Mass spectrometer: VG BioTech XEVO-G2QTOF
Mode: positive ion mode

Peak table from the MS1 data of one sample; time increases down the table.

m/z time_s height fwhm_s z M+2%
147.973 784 1.4e2 8 - -
98.514 785 2.2e2 7 - -
111.967 785 1.5e2 7 - -
156.994 785 1.1e2 5 - -
202.953 786 4.4e2 15 - -
186.983 786 3.2e2 8 - -
96.962 786 1.9e2 10 - -
90.008 786 1.6e2 6 - -
148.974 786 1.3e2 10 - -
139.990 787 1.4e2 12 - -
139.964 788 2.6e2 9 - -
200.972 789 2.2e2 7 - -
142.955 789 1.9e2 7 - -
147.969 789 1.8e2 10 - -
180.994 789 1.6e2 8 - -
227.977 789 1.2e2 8 - -
183.990 790 2.9e2 3 - -
275.891 790 2.0e2 5 - -
114.967 790 1.7e2 8 - -
159.969 790 3.2e2 8 - -
172.981 790 1.2e2 5 - -
303.887 790 1.1e2 10 - -
159.960 791 3.2e2 5 - -
96.959 792 3.2e2 8 - -
128.971 792 1.9e2 13 - -
98.510 792 1.6e2 4 - -
137.963 792 1.5e2 6 - -
155.987 792 1.5e2 2 - -
129.948 792 1.1e2 5 - -
139.961 792 3.3e2 3 - -
241.882 793 3.1e2 3 - -
193.927 793 1.7e2 4 - -
236.943 793 1.1e2 5 - -
111.984 795 2.7e2 5 - -
139.985 795 1.8e2 5 - -
182.962 796 4.2e2 6 1 -
125.965 796 1.2e2 13 - -
145.933 796 1.3e2 12 - -
111.986 796 1.1e2 6 - -
188.956 797 1.2e2 7 - -
